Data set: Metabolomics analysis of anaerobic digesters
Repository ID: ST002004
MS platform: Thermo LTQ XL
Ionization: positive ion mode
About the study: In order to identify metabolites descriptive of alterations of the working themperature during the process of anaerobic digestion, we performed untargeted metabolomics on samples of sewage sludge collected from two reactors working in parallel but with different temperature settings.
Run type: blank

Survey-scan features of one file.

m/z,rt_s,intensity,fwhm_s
83.060,694,1.0e4,26
467.621,694,8.0e3,9
422.038,694,7.8e3,8
571.220,695,1.7e4,62
422.046,696,7.3e3,9
327.070,697,1.4e4,26
270.094,697,9.9e3,5
306.264,697,9.6e3,31
138.212,697,5.7e3,6
286.120,698,8.9e4,19
286.106,698,6.5e4,5
164.113,698,6.3e4,5
263.178,698,1.3e4,12
328.064,698,9.3e3,8
266.157,698,7.6e3,6
241.049,698,6.8e3,5
146.099,699,9.7e3,10
274.274,699,1.1e4,38
199.181,699,6.9e3,4
655.381,700,8.5e3,14
167.110,700,5.8e3,6
178.125,701,4.0e4,71
96.921,701,1.5e4,26
166.113,701,1.1e4,25
354.941,701,1.0e4,26
450.221,701,6.0e3,7
289.113,702,3.0e4,36
286.129,702,2.2e4,32
286.092,702,1.6e4,13
183.047,702,1.6e4,4
151.096,702,1.1e4,19
158.985,702,7.8e3,9
311.096,702,6.8e3,7
287.121,703,1.7e4,29
60.057,703,1.1e4,21
64.015,704,3.8e5,20
138.938,704,5.4e4,76
286.107,704,4.4e4,9
568.332,704,1.4e4,33
402.047,704,1.3e4,49
610.177,705,2.4e4,39
362.026,705,2.0e4,71
174.886,705,1.2e4,14
164.118,705,1.1e4,11
324.061,706,2.4e4,26
104.992,706,1.7e4,26
164.113,707,3.5e4,5
309.099,707,2.6e4,24
163.133,707,8.5e3,9
114.894,707,7.6e3,14
146.094,707,1.8e4,7
66.149,707,1.2e4,117
288.110,708,2.8e5,176
112.895,708,3.9e4,30
94.929,708,1.5e4,18
150.094,708,1.2e4,27
285.973,708,1.1e4,182
467.624,708,1.1e4,5
166.114,708,8.9e3,18
81.044,708,5.9e3,10
398.002,709,3.4e4,10
305.087,709,1.4e4,12
316.986,709,1.2e4,62
370.295,709,1.1e4,29
77.004,709,8.5e3,13
345.170,710,4.1e4,53
117.113,710,1.4e4,9
328.064,710,7.8e3,6
411.321,710,7.1e3,7
153.090,711,1.0e4,11
286.084,711,7.7e3,12
165.109,714,1.2e5,11
399.999,714,1.4e4,64
288.121,714,1.3e4,10
268.082,714,1.2e4,24
590.425,714,8.7e3,14
306.264,714,8.0e3,16
146.099,714,7.1e3,5
122.964,714,6.6e3,13
507.328,715,8.5e3,6
254.157,715,6.6e3,6
326.067,717,1.0e5,37
286.130,717,2.0e4,17
611.173,717,1.6e4,44
370.295,717,1.3e4,10
467.123,717,1.1e4,21
94.929,717,1.1e4,11
419.277,717,9.1e3,13
98.975,717,9.0e3,14
422.046,717,9.0e3,12
286.121,719,6.2e4,31
324.063,719,2.7e4,6
286.102,719,1.9e4,9
61.047,719,9.2e3,11
290.106,719,7.6e3,16
289.113,720,2.0e4,38
328.064,720,1.2e4,5
286.107,721,5.3e4,19
164.103,721,1.4e4,9
151.096,721,9.8e3,6
